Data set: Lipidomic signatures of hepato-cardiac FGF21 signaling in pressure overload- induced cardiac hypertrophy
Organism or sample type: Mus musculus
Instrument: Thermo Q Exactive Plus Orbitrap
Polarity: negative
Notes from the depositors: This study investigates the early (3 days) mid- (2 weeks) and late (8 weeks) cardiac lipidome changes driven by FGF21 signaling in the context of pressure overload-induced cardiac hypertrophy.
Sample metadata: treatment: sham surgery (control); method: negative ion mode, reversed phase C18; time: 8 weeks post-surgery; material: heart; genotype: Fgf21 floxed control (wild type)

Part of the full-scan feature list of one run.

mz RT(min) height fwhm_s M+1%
579.0276 6.33 1.0e5 4 -
726.6453 6.34 1.5e5 6 -
776.5261 6.34 1.5e5 6 -
862.5529 6.34 1.2e5 5 -
267.0097 6.34 1.1e5 5 -
463.0226 6.35 1.6e5 8 -
170.9862 6.35 1.3e5 14 -
911.4378 6.36 3.6e5 14 -
349.0131 6.36 1.3e5 12 -
761.8198 6.36 1.2e5 4 -
327.2332 6.38 1.7e5 3 -
860.4397 6.39 3.6e5 7 70
326.1878 6.39 2.2e5 10 -
910.4394 6.39 2.0e5 13 -
312.1721 6.39 1.9e5 9 -
806.5348 6.40 2.6e5 10 -
778.5517 6.40 2.0e5 5 -
830.4961 6.40 1.8e5 9 59
200.9971 6.40 1.3e5 5 -
298.1562 6.42 9.4e4 4 -
842.5478 6.44 1.1e5 4 -
289.0115 6.44 7.8e4 7 -
758.5136 6.45 3.9e5 9 72
178.8575 6.45 2.3e5 3 -
844.5958 6.45 1.7e5 7 -
820.4225 6.45 1.1e5 5 -
250.9945 6.45 9.8e4 15 -
218.9878 6.45 9.6e4 7 -
243.0771 6.45 9.0e4 7 -
242.9054 6.45 8.2e4 5 -
792.5552 6.47 3.0e5 5 42
860.5898 6.47 1.6e5 7 -
580.4949 6.47 1.6e5 7 -
243.8238 6.47 9.6e4 8 -
214.8456 6.47 8.0e4 5 -
211.8477 6.47 6.1e4 6 -
937.4533 6.48 3.0e5 10 73
176.8581 6.48 2.1e5 10 -
246.8235 6.48 1.7e5 5 -
206.8498 6.48 1.5e5 10 -
856.5114 6.48 1.4e5 12 -
179.8589 6.48 1.3e5 14 -
561.0365 6.48 1.1e5 6 -
786.5660 6.48 1.0e5 8 -
233.0038 6.48 9.6e4 48 -
336.8559 6.48 8.2e4 6 -
224.8795 6.48 7.8e4 7 -
527.0351 6.48 7.4e4 6 -
240.8247 6.48 7.3e4 5 -
936.4550 6.51 1.8e5 9 -
481.0127 6.51 1.0e5 15 -
821.4277 6.51 7.6e4 7 -
812.5816 6.51 7.0e4 7 -
787.7983 6.52 8.7e4 5 -
886.4554 6.53 2.6e5 9 63
818.5348 6.53 1.6e5 12 -
188.9970 6.53 9.4e4 38 -
267.0097 6.53 8.9e4 13 -
279.1715 6.53 6.7e4 7 -
921.3995 6.55 1.0e5 5 -
926.4021 6.56 1.7e5 7 -
463.0225 6.56 9.4e4 13 -
299.0159 6.56 8.7e4 12 -
391.0037 6.56 8.2e4 5 -
445.0318 6.56 6.7e4 20 -
922.3996 6.57 2.6e5 6 -
923.3996 6.59 2.8e5 7 74
774.5311 6.59 2.2e5 6 -
775.5485 6.59 2.0e5 10 -
919.4002 6.59 1.6e5 8 51
793.5367 6.59 1.4e5 13 -
281.2484 6.59 1.2e5 8 -
171.0187 6.59 1.1e5 20 -
311.1636 6.59 1.1e5 28 -
983.4963 6.59 8.7e4 9 -
419.0329 6.59 8.4e4 22 -
150.8882 6.59 7.6e4 39 -
279.1636 6.59 6.5e4 9 -
925.3994 6.60 3.4e5 8 -
927.4020 6.60 1.8e5 7 -
209.8488 6.60 1.5e5 18 -
577.0315 6.60 1.3e5 7 -
241.0098 6.60 9.4e4 11 -
249.0187 6.60 7.1e4 4 -
279.2329 6.61 1.1e5 4 -
230.9876 6.61 7.1e4 11 -
595.0218 6.61 6.5e4 5 -
951.4906 6.62 2.4e5 11 72
812.5360 6.62 2.3e5 8 -
870.5471 6.62 1.2e5 6 -
756.5192 6.62 8.6e4 10 -
152.9956 6.62 8.5e4 9 -
331.0217 6.62 8.5e4 13 -
673.0513 6.62 8.0e4 8 -
465.0181 6.64 9.5e4 11 -
214.9930 6.64 8.5e4 33 -
547.0216 6.64 8.4e4 32 -
401.0419 6.64 8.0e4 10 -
495.0285 6.64 7.5e4 33 -
559.0410 6.65 9.6e4 7 -
